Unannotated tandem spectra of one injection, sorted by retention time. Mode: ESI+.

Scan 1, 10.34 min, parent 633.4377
peak	m/e	abundance [%]
1	123.1200	14
2	187.0592	13
3	193.0496	13
4	201.1621	13
5	223.0606	24
6	225.1033	13
7	240.0581	14
8	241.0725	48
9	264.2664	33
10	287.3170	15
11	311.3136	14
12	313.3195	14
13	357.1759	14
14	393.3629	14
15	409.1805	13
16	521.3116	39
17	523.3245	39
18	524.3195	30
19	527.7064	14
20	630.5043	24
21	631.4008	14
22	633.4375	100

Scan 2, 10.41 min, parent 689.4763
peak	m/e	abundance [%]
1	117.0943	16
2	183.0677	17
3	203.1304	15
4	217.1402	20
5	280.1581	16
6	307.1901	22
7	308.1503	18
8	332.2165	15
9	489.3767	19
10	491.0271	16
11	514.3093	15
12	515.3174	16
13	549.4868	39
14	570.3823	22
15	626.4420	25
16	627.4392	18
17	628.4531	18
18	629.4492	16
19	632.4496	22
20	686.4619	94
21	687.4644	63
22	689.4785	100

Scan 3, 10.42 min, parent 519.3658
peak	m/e	abundance [%]
1	99.0824	5
2	153.0564	7
3	175.1456	5
4	189.1677	7
5	207.1890	6
6	236.0594	6
7	251.0485	10
8	281.8039	6
9	295.1144	12
10	307.1176	7
11	351.1695	6
12	363.1707	13
13	407.2450	48
14	407.3143	7
15	408.2455	10
16	409.2499	6
17	500.7386	6
18	516.4211	8
19	517.3358	7
20	517.3838	10
21	517.7617	6
22	519.3651	100

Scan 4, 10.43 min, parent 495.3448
peak	m/e	abundance [%]
1	109.0665	44
2	153.0540	37
3	155.0138	13
4	157.1196	16
5	163.9600	17
6	167.0749	13
7	181.0536	64
8	198.1564	12
9	200.8715	14
10	201.8645	14
11	271.0991	21
12	280.8936	13
13	313.1326	14
14	336.3559	13
15	354.3446	14
16	383.2205	45
17	383.2797	14
18	426.8070	14
19	436.1967	12
20	492.4153	12
21	493.2277	16
22	495.3431	100

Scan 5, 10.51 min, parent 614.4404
peak	m/e	abundance [%]
1	165.0542	7
2	179.0399	8
3	182.1172	7
4	194.0580	9
5	221.0810	14
6	221.1307	7
7	235.0975	15
8	239.0564	8
9	249.0774	7
10	250.1617	9
11	253.0997	7
12	261.1801	10
13	278.1326	7
14	282.1017	7
15	310.3081	8
16	316.1305	8
17	323.1565	7
18	340.2909	8
19	502.3144	19
20	503.3213	10
21	559.5211	8
22	614.4424	100

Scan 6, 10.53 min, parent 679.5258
peak	m/e	abundance [%]
1	205.1373	13
2	279.1373	30
3	293.2950	13
4	307.1969	21
5	353.2162	13
6	363.2643	12
7	391.2609	100
8	392.2642	25
9	409.2693	19
10	437.3431	10
11	465.3325	23
12	483.3437	19
13	519.3655	11
14	521.3927	36
15	522.4014	22
16	549.3871	11
17	564.3555	12
18	567.4150	12
19	595.4777	14
20	677.4087	38
21	677.6345	10
22	679.5184	22

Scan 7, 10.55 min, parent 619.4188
peak	m/e	abundance [%]
1	125.9952	13
2	253.1451	14
3	290.0055	13
4	309.2828	13
5	335.6824	12
6	367.3077	12
7	425.3061	11
8	455.9910	16
9	477.9943	35
10	490.2836	13
11	507.2907	57
12	508.2951	21
13	540.0100	51
14	558.0122	17
15	559.5119	20
16	560.4371	15
17	581.3593	11
18	616.4427	13
19	617.4102	18
20	617.5278	19
21	617.9064	11
22	619.4172	100

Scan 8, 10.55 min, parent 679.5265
peak	m/e	abundance [%]
1	121.0685	22
2	251.1400	26
3	264.2751	25
4	279.1356	20
5	280.1339	23
6	292.3059	17
7	297.1463	22
8	353.2076	26
9	363.2654	23
10	391.2610	100
11	392.2653	30
12	409.2654	24
13	465.3377	20
14	483.3474	30
15	521.3971	50
16	523.4066	20
17	567.3953	20
18	595.4837	54
19	596.4628	31
20	621.4117	18
21	677.4096	56
22	677.5136	26

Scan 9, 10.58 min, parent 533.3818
peak	m/e	abundance [%]
1	97.0687	4
2	111.0946	4
3	149.1311	4
4	202.1728	4
5	234.1122	4
6	254.2477	5
7	268.1586	4
8	281.2971	10
9	282.2814	100
10	283.1842	6
11	299.3066	15
12	310.3083	5
13	336.7964	5
14	378.2987	16
15	379.3058	6
16	393.2684	4
17	408.7876	4
18	422.2644	5
19	473.3521	4
20	531.3229	6
21	531.3914	4
22	533.3798	14

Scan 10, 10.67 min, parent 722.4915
peak	m/e	abundance [%]
1	75.0872	15
2	127.1110	15
3	146.0880	16
4	164.0076	35
5	184.0754	43
6	258.1624	15
7	265.2747	25
8	266.2900	19
9	267.0862	45
10	285.1016	32
11	341.1565	19
12	542.4844	16
13	549.4960	17
14	563.5043	17
15	585.4874	27
16	605.5543	29
17	606.5469	20
18	661.4619	18
19	662.4671	17
20	719.4709	100
21	720.4795	26
22	722.4880	51

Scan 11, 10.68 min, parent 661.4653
peak	m/e	abundance [%]
1	159.1271	13
2	218.1286	12
3	260.1310	20
4	261.2280	11
5	278.1342	14
6	323.0633	11
7	324.1461	12
8	334.1993	12
9	380.2076	22
10	394.2268	15
11	397.2480	12
12	436.2698	13
13	440.2268	20
14	469.3147	12
15	492.3316	18
16	508.3590	19
17	510.3407	13
18	549.3436	23
19	552.3538	100
20	659.4529	15
21	659.6096	14
22	661.4687	53

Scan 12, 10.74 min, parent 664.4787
peak	m/e	abundance [%]
1	128.0361	8
2	252.2802	9
3	264.2713	13
4	278.2550	8
5	282.2820	9
6	316.1920	12
7	334.2029	9
8	372.2651	8
9	380.2076	12
10	436.2664	8
11	440.2328	9
12	492.3295	10
13	508.3553	7
14	550.3723	14
15	551.3707	9
16	552.3570	38
17	553.3599	20
18	554.3632	9
19	661.5394	9
20	662.4955	62
21	662.5812	12
22	664.4834	100

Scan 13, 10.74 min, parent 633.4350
peak	m/e	abundance [%]
1	119.0841	6
2	185.1339	6
3	223.0591	6
4	264.2708	37
5	282.2774	11
6	323.2997	7
7	325.3039	7
8	329.2128	8
9	354.3864	6
10	367.1362	6
11	370.2661	6
12	393.1935	7
13	477.3198	8
14	485.7122	7
15	516.9985	7
16	521.3068	40
17	522.3132	13
18	523.3238	15
19	524.3147	6
20	572.5878	7
21	631.4039	15
22	633.4357	100

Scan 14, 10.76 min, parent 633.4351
peak	m/e	abundance [%]
1	117.9631	6
2	195.0629	4
3	196.0803	4
4	209.1166	5
5	223.0615	6
6	250.2554	5
7	252.2748	6
8	264.1567	5
9	264.2716	8
10	282.2806	5
11	325.2788	8
12	351.1830	5
13	353.3506	5
14	367.3622	5
15	395.1273	5
16	521.3103	30
17	522.3218	10
18	522.3906	4
19	523.3214	7
20	524.3438	5
21	631.4118	6
22	633.4344	100

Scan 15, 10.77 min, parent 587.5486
peak	m/e	abundance [%]
1	89.0604	12
2	97.9874	12
3	111.1198	13
4	117.0946	15
5	137.0983	12
6	151.0012	12
7	226.1006	14
8	234.1518	12
9	239.1392	11
10	257.1797	12
11	264.2666	11
12	321.1797	13
13	336.8379	11
14	351.2910	11
15	360.2104	12
16	461.3349	11
17	474.3149	16
18	517.3782	11
19	539.1983	12
20	567.2728	15
21	585.4831	12
22	587.5506	100

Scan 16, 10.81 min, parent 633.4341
peak	m/e	abundance [%]
1	167.0722	8
2	197.0815	6
3	213.1484	4
4	222.2578	4
5	241.0688	25
6	242.0689	6
7	264.2704	21
8	282.2820	7
9	298.1416	4
10	409.1918	12
11	411.2043	7
12	465.2357	5
13	467.2567	8
14	509.4501	5
15	521.3056	29
16	522.3160	10
17	523.3241	16
18	524.3298	7
19	561.2278	5
20	578.3741	6
21	631.4067	4
22	633.4321	100

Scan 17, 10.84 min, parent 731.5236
peak	m/e	abundance [%]
1	132.0711	20
2	139.1424	17
3	157.1227	17
4	184.0743	54
5	206.0691	16
6	235.1656	19
7	237.0744	37
8	239.0888	27
9	253.1025	17
10	286.1791	21
11	371.2434	19
12	404.3034	19
13	427.2501	24
14	562.3721	27
15	589.5234	35
16	615.4936	19
17	615.5248	20
18	618.4000	17
19	629.5277	16
20	727.4975	20
21	728.4986	69
22	731.5238	100

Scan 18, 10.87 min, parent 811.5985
peak	m/e	abundance [%]
1	184.0748	100
2	207.9958	32
3	264.2691	39
4	281.1014	29
5	290.1709	27
6	316.1503	27
7	319.2086	32
8	336.1458	30
9	362.1617	36
10	380.1746	57
11	381.1857	40
12	436.2313	77
13	437.2396	26
14	458.2823	29
15	492.3030	25
16	617.6052	31
17	641.5048	42
18	642.5053	35
19	675.5457	25
20	740.5301	32
21	754.5166	46
22	811.5900	56

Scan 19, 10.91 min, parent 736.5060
peak	m/e	abundance [%]
1	148.0963	11
2	184.0776	26
3	195.1039	24
4	221.0872	16
5	239.0964	26
6	255.0897	14
7	279.0912	15
8	281.1036	13
9	297.0992	14
10	352.1446	12
11	451.2333	12
12	465.2455	11
13	521.4009	15
14	563.3472	16
15	575.4993	11
16	673.4714	14
17	675.4871	13
18	676.4784	17
19	732.5381	23
20	733.4852	100
21	734.5166	56
22	736.5031	96

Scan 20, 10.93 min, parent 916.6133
peak	m/e	abundance [%]
1	117.0904	8
2	133.1197	8
3	173.1315	8
4	189.0822	9
5	193.0941	11
6	237.1516	12
7	260.9938	9
8	275.0944	7
9	281.1643	8
10	311.1211	8
11	331.1239	9
12	339.1515	8
13	387.2332	10
14	440.2426	10
15	493.2815	8
16	633.4499	8
17	749.4843	8
18	856.5986	11
19	892.1366	7
20	914.6019	15
21	914.6942	10
22	916.6194	100

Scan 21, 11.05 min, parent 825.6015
peak	m/e	abundance [%]
1	237.1363	17
2	260.1635	38
3	283.1215	28
4	289.1769	24
5	306.1703	20
6	316.1570	23
7	332.1526	22
8	334.1687	90
9	335.1744	29
10	350.1583	20
11	352.1778	78
12	353.1778	20
13	464.2974	63
14	477.3201	35
15	478.3286	24
16	486.3722	28
17	588.5243	17
18	658.5030	22
19	770.5625	27
20	822.5366	24
21	823.5820	46
22	825.5981	100

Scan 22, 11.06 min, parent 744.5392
peak	m/e	abundance [%]
1	164.0110	3
2	181.0882	4
3	184.0762	9
4	251.1361	3
5	253.1088	3
6	265.2523	3
7	269.1013	4
8	308.1520	7
9	341.3032	3
10	363.1778	3
11	406.1360	3
12	492.3230	3
13	578.5629	3
14	603.5248	4
15	605.5475	11
16	607.5529	4
17	632.4184	5
18	633.3985	4
19	672.6218	3
20	683.5000	3
21	742.5205	18
22	744.5346	100

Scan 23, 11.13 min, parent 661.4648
peak	m/e	abundance [%]
1	153.0948	17
2	189.1666	11
3	204.1374	13
4	220.2005	12
5	288.2310	15
6	292.3052	12
7	320.2933	11
8	345.2368	11
9	377.1910	12
10	420.3081	19
11	477.3169	37
12	478.3310	15
13	490.3348	12
14	549.3421	21
15	549.4664	10
16	551.3225	13
17	594.5322	11
18	599.4279	11
19	601.4502	16
20	603.4574	12
21	658.5103	11
22	661.4619	100

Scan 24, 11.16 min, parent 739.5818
peak	m/e	abundance [%]
1	164.0112	13
2	227.1300	9
3	234.1548	11
4	239.0932	15
5	244.1317	15
6	251.0937	10
7	269.1120	12
8	288.1269	15
9	290.1422	10
10	295.0815	9
11	306.1325	25
12	307.1365	10
13	308.1500	100
14	309.1565	13
15	479.2760	8
16	615.5047	9
17	630.3961	13
18	632.3853	12
19	682.4959	11
20	684.5161	10
21	685.5236	9
22	736.4966	18

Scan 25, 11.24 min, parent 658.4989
peak	m/e	abundance [%]
1	83.0875	19
2	179.0873	17
3	186.1031	19
4	197.0814	19
5	208.1334	23
6	225.0766	18
7	265.2493	18
8	277.1746	19
9	341.1559	17
10	417.3040	18
11	433.2332	17
12	477.3211	69
13	478.3240	26
14	479.3302	22
15	489.3047	17
16	544.3627	60
17	546.3686	19
18	549.3394	24
19	588.5243	21
20	656.4855	100
21	656.9869	17
22	658.5076	46

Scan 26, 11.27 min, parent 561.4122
peak	m/e	abundance [%]
1	183.1376	20
2	207.8305	19
3	225.0434	17
4	266.2800	17
5	282.2825	50
6	299.3044	29
7	309.1285	21
8	310.3107	27
9	337.1644	31
10	338.1666	17
11	373.2858	17
12	449.2902	28
13	450.2974	24
14	451.3284	18
15	492.3183	17
16	501.3883	18
17	535.2903	18
18	545.6326	19
19	558.5657	22
20	559.3796	74
21	559.5183	93
22	561.4128	100

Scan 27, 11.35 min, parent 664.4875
peak	m/e	abundance [%]
1	115.0870	9
2	225.0782	51
3	226.0768	8
4	227.0938	14
5	279.1965	11
6	377.1872	6
7	489.3163	12
8	490.3160	6
9	548.3813	7
10	549.3371	26
11	550.3464	13
12	551.3486	9
13	552.3742	7
14	601.4470	13
15	601.4952	8
16	602.4493	15
17	603.4539	12
18	604.4610	10
19	650.4474	7
20	661.4662	100
21	662.4702	84
22	664.4845	39

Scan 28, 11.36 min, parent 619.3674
peak	m/e	abundance [%]
1	95.0891	20
2	133.0990	15
3	165.0899	15
4	187.1545	17
5	211.1396	13
6	262.2529	37
7	265.2716	16
8	307.2238	14
9	315.9396	16
10	475.9984	24
11	478.0499	14
12	520.0088	18
13	527.3645	17
14	540.0109	53
15	558.0148	27
16	560.4806	15
17	616.4878	13
18	616.5835	25
19	617.4040	14
20	617.4673	39
21	617.5942	15
22	619.3657	100

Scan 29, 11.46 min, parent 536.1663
peak	m/e	abundance [%]
1	117.0903	14
2	149.0477	30
3	225.0477	18
4	227.0402	15
5	227.2409	15
6	262.2532	25
7	263.1111	15
8	264.2710	19
9	281.0551	22
10	282.2786	100
11	299.0660	52
12	300.0702	34
13	302.0576	15
14	326.9733	23
15	327.9626	15
16	344.9732	14
17	345.9711	18
18	367.0411	14
19	378.0602	15
20	415.0407	21
21	436.0565	16
22	506.4942	17

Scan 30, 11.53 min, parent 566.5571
peak	m/e	abundance [%]
1	82.0651	12
2	107.0874	14
3	136.0643	11
4	163.1465	12
5	166.1358	12
6	190.9945	13
7	244.9995	13
8	250.2484	12
9	252.2730	21
10	264.2706	100
11	282.2802	37
12	283.2790	13
13	284.2910	21
14	285.3038	23
15	287.0707	12
16	299.3035	13
17	310.3136	27
18	328.3544	13
19	365.1311	14
20	392.9840	11
21	517.4316	12
22	564.5110	31

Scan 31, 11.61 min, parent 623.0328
peak	m/e	abundance [%]
1	115.0883	60
2	168.9715	16
3	230.9866	18
4	250.9345	17
5	289.9509	19
6	333.2839	25
7	333.9454	17
8	352.3055	28
9	353.9595	16
10	369.3202	18
11	371.9391	16
12	413.9780	16
13	455.1955	24
14	455.9949	35
15	477.9893	44
16	540.0042	100
17	541.0663	16
18	558.0204	29
19	618.4196	18
20	620.3726	23
21	620.9878	16
22	623.0289	73

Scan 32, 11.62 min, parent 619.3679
peak	m/e	abundance [%]
1	124.0037	36
2	208.9658	37
3	248.9264	49
4	264.2742	33
5	269.9353	32
6	289.9507	49
7	332.9451	43
8	352.0175	59
9	353.2717	38
10	353.9558	39
11	366.1158	33
12	373.9661	56
13	403.4962	36
14	411.1952	32
15	415.9658	34
16	477.9893	33
17	484.0133	37
18	511.2578	44
19	540.0100	64
20	571.5745	31
21	573.4294	31
22	619.3640	100

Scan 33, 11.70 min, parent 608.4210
peak	m/e	abundance [%]
1	84.0909	10
2	187.1135	7
3	236.2459	9
4	242.2910	10
5	243.0713	10
6	264.2705	39
7	265.2690	9
8	268.3146	6
9	292.3015	10
10	310.3076	12
11	323.2597	6
12	327.3469	7
13	351.3429	8
14	352.3384	8
15	423.2665	9
16	530.5266	7
17	571.5604	6
18	588.3774	9
19	605.4513	7
20	605.6974	6
21	606.3954	6
22	608.4225	100

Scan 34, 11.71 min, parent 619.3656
peak	m/e	abundance [%]
1	139.0720	16
2	164.1104	14
3	220.1855	11
4	264.2696	12
5	266.2769	16
6	280.7540	17
7	329.9596	14
8	333.9507	12
9	342.2624	12
10	366.3784	11
11	375.3205	12
12	393.9701	12
13	413.9814	14
14	419.2722	12
15	476.0348	13
16	493.3292	14
17	540.0002	17
18	573.3606	18
19	586.5947	14
20	616.6760	12
21	617.4550	24
22	619.3623	100

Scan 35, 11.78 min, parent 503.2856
peak	m/e	abundance [%]
1	87.0478	9
2	107.9679	15
3	141.0602	12
4	168.0744	10
5	185.0503	10
6	185.1774	12
7	225.1364	12
8	234.1033	8
9	238.1844	13
10	251.0830	9
11	255.0643	11
12	311.2368	11
13	399.2311	11
14	404.9879	11
15	411.2677	12
16	417.2484	9
17	445.3206	10
18	455.1992	9
19	457.2779	20
20	500.3219	8
21	501.5142	12
22	503.2849	100

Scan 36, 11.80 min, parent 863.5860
peak	m/e	abundance [%]
1	175.1376	9
2	200.1661	15
3	203.1203	10
4	204.1500	10
5	275.1067	9
6	293.1049	9
7	309.1074	10
8	311.1165	14
9	367.1812	10
10	532.6809	9
11	560.3380	9
12	572.3964	10
13	577.4945	9
14	801.5605	11
15	803.5532	10
16	814.4434	9
17	859.6086	14
18	860.5942	12
19	861.5643	54
20	861.6411	20
21	861.7239	10
22	863.5823	100

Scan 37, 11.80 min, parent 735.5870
peak	m/e	abundance [%]
1	133.0986	12
2	164.0083	12
3	279.1383	13
4	279.9149	12
5	286.1795	12
6	288.2021	20
7	346.1676	12
8	391.2587	100
9	392.2623	24
10	409.2714	20
11	493.3242	12
12	521.3983	38
13	522.3995	17
14	526.9797	13
15	597.4862	16
16	599.4800	12
17	608.4247	12
18	623.4536	17
19	637.4567	12
20	651.5201	14
21	652.5233	16
22	677.4797	16

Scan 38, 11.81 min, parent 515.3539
peak	m/e	abundance [%]
1	109.1024	10
2	124.0900	15
3	142.9430	14
4	189.0871	20
5	245.0679	14
6	249.1112	15
7	249.1551	18
8	257.2747	14
9	283.1769	14
10	316.2038	10
11	369.3556	18
12	383.0383	14
13	447.2468	14
14	458.2309	15
15	469.3205	11
16	476.1556	12
17	490.8152	15
18	512.5370	12
19	513.3563	10
20	513.4780	16
21	513.5365	11
22	515.3575	100

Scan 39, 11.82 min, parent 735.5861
peak	m/e	abundance [%]
1	107.1388	8
2	181.1629	8
3	184.0734	14
4	233.1360	11
5	234.1331	8
6	279.1325	14
7	303.1377	7
8	346.2379	8
9	391.2596	100
10	392.2654	26
11	393.2556	7
12	409.2697	16
13	410.2727	10
14	521.3926	42
15	521.4592	7
16	522.3925	15
17	575.4205	9
18	623.4683	8
19	651.5292	13
20	677.4786	11
21	695.4530	9
22	735.5902	25

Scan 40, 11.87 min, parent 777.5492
peak	m/e	abundance [%]
1	146.9817	8
2	165.1258	7
3	173.1524	8
4	184.0765	7
5	223.1187	7
6	272.1974	8
7	283.0833	6
8	335.2203	8
9	341.2047	9
10	420.2872	7
11	431.2467	7
12	551.2903	8
13	575.4922	8
14	597.5045	8
15	647.4146	6
16	715.5017	7
17	715.5831	7
18	721.4775	8
19	739.5424	6
20	774.6141	9
21	775.5347	47
22	777.5476	100

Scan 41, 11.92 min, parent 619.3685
peak	m/e	abundance [%]
1	117.0947	29
2	243.9311	24
3	280.2285	25
4	311.2755	32
5	353.2091	27
6	355.2782	25
7	369.3071	26
8	393.9765	36
9	408.7691	27
10	436.2668	29
11	477.9952	59
12	508.3740	40
13	529.3845	27
14	540.0095	32
15	559.4696	27
16	573.3607	49
17	574.3546	35
18	604.5691	26
19	617.4540	65
20	617.5152	41
21	617.5748	41
22	619.3630	100

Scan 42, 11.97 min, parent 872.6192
peak	m/e	abundance [%]
1	87.0456	20
2	97.0704	11
3	200.1170	14
4	289.2029	13
5	305.1706	10
6	374.1962	10
7	380.1746	10
8	381.1807	9
9	417.8034	14
10	420.2000	18
11	427.2214	11
12	461.3550	11
13	465.2272	10
14	593.3268	10
15	644.4620	10
16	761.5073	14
17	780.5498	9
18	812.6141	14
19	814.6055	14
20	869.7726	10
21	870.5995	29
22	872.6259	100

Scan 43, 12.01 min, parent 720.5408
peak	m/e	abundance [%]
1	83.0877	8
2	97.0785	8
3	184.0784	13
4	258.1720	8
5	278.1382	10
6	324.1491	20
7	355.2251	7
8	372.2693	10
9	384.1584	9
10	437.2782	9
11	496.2888	18
12	496.3304	7
13	497.2954	9
14	507.3264	8
15	548.3895	12
16	566.3986	8
17	576.5075	7
18	608.4162	47
19	609.4210	19
20	717.4639	7
21	718.6570	8
22	720.5398	100

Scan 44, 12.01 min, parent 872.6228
peak	m/e	abundance [%]
1	87.0421	5
2	101.0971	6
3	199.0672	4
4	209.1166	4
5	213.1140	4
6	239.2498	4
7	374.2086	6
8	380.1751	8
9	383.2414	5
10	457.2494	5
11	457.2834	4
12	476.2882	4
13	637.9901	4
14	649.3777	5
15	673.3938	4
16	811.5940	5
17	812.6151	4
18	816.5453	7
19	823.5128	4
20	869.7162	5
21	870.6062	11
22	872.6236	100

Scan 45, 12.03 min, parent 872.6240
peak	m/e	abundance [%]
1	100.0864	7
2	115.0814	7
3	161.1496	5
4	219.1163	6
5	323.1112	7
6	334.1618	6
7	362.1590	8
8	365.1460	8
9	374.1972	6
10	391.2252	5
11	420.1990	10
12	430.2685	6
13	434.2319	5
14	437.2361	7
15	532.3286	11
16	589.3475	5
17	764.5240	6
18	812.6215	8
19	816.6218	6
20	819.0469	6
21	870.6046	22
22	872.6227	100

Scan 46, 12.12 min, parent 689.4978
peak	m/e	abundance [%]
1	121.0707	4
2	149.0600	4
3	209.1569	4
4	218.1257	5
5	223.0562	5
6	226.9653	5
7	242.2850	7
8	262.0545	4
9	366.4130	4
10	380.2781	4
11	386.9825	4
12	450.9844	4
13	465.2493	8
14	577.3715	28
15	578.3730	10
16	578.4249	6
17	579.3863	6
18	580.5208	5
19	679.4117	4
20	681.0449	4
21	686.5464	5
22	689.4990	100

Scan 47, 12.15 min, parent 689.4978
peak	m/e	abundance [%]
1	207.1064	3
2	239.0576	6
3	241.0689	6
4	295.1362	4
5	299.1556	4
6	356.0660	4
7	448.2447	5
8	465.2442	7
9	466.2611	4
10	481.7992	4
11	521.5873	3
12	562.5530	3
13	572.9971	4
14	573.5380	3
15	577.3713	29
16	577.5407	4
17	578.3794	9
18	579.3835	5
19	646.5190	4
20	658.1301	4
21	687.6595	4
22	689.4973	100

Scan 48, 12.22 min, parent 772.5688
peak	m/e	abundance [%]
1	111.0380	14
2	117.0967	13
3	184.0783	15
4	195.0034	14
5	211.0931	24
6	233.1762	17
7	273.1981	15
8	279.1476	19
9	280.1481	14
10	311.1627	13
11	335.2168	41
12	336.2250	14
13	342.3017	15
14	352.2303	19
15	391.2841	41
16	392.2823	18
17	519.3657	26
18	527.4049	13
19	555.4089	17
20	627.5241	21
21	629.5302	13
22	772.5710	100

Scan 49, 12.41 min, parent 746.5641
peak	m/e	abundance [%]
1	120.9719	79
2	131.0357	85
3	201.1108	62
4	219.1391	57
5	223.0643	55
6	241.0697	99
7	251.0946	63
8	258.1616	59
9	265.2555	69
10	310.3139	56
11	323.2982	68
12	398.2260	56
13	399.2303	56
14	516.4591	78
15	605.5479	70
16	606.5634	60
17	607.5491	68
18	690.4944	56
19	709.3277	57
20	744.3798	56
21	744.5516	55
22	746.5734	100

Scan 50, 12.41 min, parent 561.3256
peak	m/e	abundance [%]
1	132.9838	11
2	142.9357	18
3	175.1453	12
4	176.0647	10
5	219.1067	10
6	242.2842	11
7	264.2593	11
8	289.0675	15
9	295.1933	12
10	299.3231	10
11	310.3120	12
12	319.1690	12
13	369.3093	11
14	422.4480	12
15	503.1962	11
16	503.9412	10
17	515.3174	32
18	549.5530	12
19	558.5562	11
20	559.3826	35
21	559.5117	56
22	561.3209	100

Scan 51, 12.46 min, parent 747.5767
peak	m/e	abundance [%]
1	120.0950	9
2	142.9505	9
3	169.0467	10
4	184.0735	20
5	241.0644	8
6	256.8133	10
7	299.3276	10
8	327.0848	8
9	463.2264	11
10	475.3865	9
11	567.2351	8
12	605.5552	27
13	606.5491	10
14	607.5418	9
15	629.6030	9
16	635.4536	13
17	665.0020	8
18	691.5295	8
19	744.5507	8
20	745.4710	9
21	745.5576	44
22	747.5721	100

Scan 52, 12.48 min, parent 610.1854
peak	m/e	abundance [%]
1	147.0682	9
2	149.0473	17
3	167.0579	9
4	221.0873	22
5	222.0857	8
6	239.0969	27
7	241.0923	7
8	266.9992	10
9	281.0523	15
10	285.0109	33
11	286.0115	20
12	287.0114	12
13	299.0627	31
14	300.0644	10
15	301.0626	11
16	344.9778	8
17	355.0706	100
18	356.0713	35
19	357.0706	10
20	400.9897	7
21	415.0378	9
22	418.9964	10

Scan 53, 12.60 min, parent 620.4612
peak	m/e	abundance [%]
1	80.9471	12
2	97.1195	14
3	290.0017	11
4	309.2789	16
5	349.9729	16
6	370.2466	15
7	393.9620	13
8	461.2148	12
9	498.5438	16
10	540.0063	34
11	558.0331	14
12	560.5012	100
13	561.5032	58
14	562.4804	13
15	562.5148	19
16	563.5035	13
17	574.3056	13
18	598.2936	14
19	617.3980	11
20	617.4729	17
21	618.4974	20
22	618.5978	22

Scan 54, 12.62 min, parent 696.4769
peak	m/e	abundance [%]
1	87.0421	14
2	88.0546	14
3	137.0960	10
4	158.0107	10
5	175.1407	13
6	181.0536	10
7	183.1137	10
8	200.1232	11
9	207.1780	10
10	253.0933	10
11	258.1784	13
12	261.1671	12
13	328.2181	12
14	425.2814	10
15	478.6628	13
16	480.3631	13
17	481.3804	10
18	560.5034	100
19	561.5107	51
20	562.5150	10
21	592.3481	11
22	693.5121	24

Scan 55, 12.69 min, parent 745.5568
peak	m/e	abundance [%]
1	95.0829	21
2	113.1317	20
3	120.9675	18
4	184.0734	28
5	197.0858	23
6	200.1197	20
7	241.0671	17
8	245.1858	21
9	258.1648	19
10	281.2698	22
11	313.2060	24
12	316.2069	17
13	355.2839	19
14	503.3121	17
15	521.3059	25
16	579.5277	21
17	605.5548	51
18	633.4349	36
19	636.4456	19
20	741.5081	20
21	743.6694	18
22	745.5572	100

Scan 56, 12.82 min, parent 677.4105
peak	m/e	abundance [%]
1	87.0440	14
2	194.9990	12
3	261.1638	15
4	291.2152	13
5	310.3114	12
6	353.2609	13
7	445.2782	12
8	495.2656	37
9	495.3538	18
10	496.3763	13
11	537.3959	20
12	538.4001	30
13	539.8031	19
14	551.3320	100
15	552.3386	20
16	552.3889	12
17	607.3878	35
18	656.4890	12
19	663.4629	31
20	663.6490	15
21	664.4671	17
22	677.4102	59

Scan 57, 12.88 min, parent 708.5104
peak	m/e	abundance [%]
1	190.1258	16
2	304.1640	14
3	322.1616	22
4	351.1617	15
5	439.2014	15
6	462.2776	14
7	463.2813	13
8	495.2662	54
9	496.2722	16
10	551.3295	100
11	551.4282	12
12	552.3344	49
13	564.5117	15
14	607.3871	86
15	608.3954	49
16	609.3936	37
17	663.4509	86
18	664.4542	23
19	664.5670	11
20	665.4501	18
21	669.5236	12
22	704.5223	22

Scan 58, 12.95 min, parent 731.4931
peak	m/e	abundance [%]
1	87.0461	3
2	89.0623	3
3	100.0844	3
4	194.9991	3
5	419.3785	3
6	551.3365	3
7	607.3937	3
8	608.3870	3
9	660.9277	3
10	662.6050	3
11	672.6360	4
12	685.4437	7
13	686.4402	96
14	686.5257	3
15	687.4442	100
16	687.5435	3
17	688.3322	3
18	688.4464	25
19	688.6608	3
20	688.7584	3
21	689.4470	4
22	727.4604	4

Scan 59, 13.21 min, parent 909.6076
peak	m/e	abundance [%]
1	124.0885	54
2	143.0715	11
3	165.1127	9
4	191.0908	10
5	243.2953	19
6	246.2490	17
7	247.1681	100
8	248.1242	9
9	248.1723	13
10	274.9719	11
11	283.0300	12
12	305.0020	9
13	341.2995	10
14	542.4847	9
15	570.7527	10
16	587.2391	11
17	628.5353	9
18	649.5243	10
19	665.4754	9
20	824.7448	10
21	840.6534	9
22	907.6569	9

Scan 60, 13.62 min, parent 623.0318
peak	m/e	abundance [%]
1	254.9294	10
2	269.9394	9
3	270.9994	9
4	274.9353	13
5	287.9467	9
6	289.9421	12
7	310.0027	9
8	331.9598	8
9	393.9696	18
10	415.9798	8
11	416.9577	8
12	455.9857	26
13	475.9946	16
14	477.9882	11
15	478.9956	9
16	491.1368	8
17	519.9932	11
18	540.0042	100
19	541.0095	21
20	558.0194	31
21	559.0217	11
22	623.0344	73

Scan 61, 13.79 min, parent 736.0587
peak	m/e	abundance [%]
1	107.0834	11
2	115.0412	11
3	156.0799	12
4	193.0964	8
5	364.8958	10
6	373.7854	9
7	377.3912	8
8	383.3733	10
9	403.2167	8
10	406.8653	9
11	502.8628	12
12	511.9795	14
13	541.3323	11
14	544.8530	10
15	570.6576	9
16	599.8797	8
17	617.1892	9
18	617.2880	8
19	640.0748	9
20	644.0134	100
21	645.0133	12
22	647.0186	9

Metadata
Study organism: Homo sapiens
MS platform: maXis
Preparation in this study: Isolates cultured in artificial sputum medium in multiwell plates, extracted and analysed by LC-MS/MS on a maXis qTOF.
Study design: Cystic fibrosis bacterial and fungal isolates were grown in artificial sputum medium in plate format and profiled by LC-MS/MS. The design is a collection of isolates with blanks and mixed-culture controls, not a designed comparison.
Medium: artificial sputum medium
Material: culture
Project: CF Strains ASM Media
Accession: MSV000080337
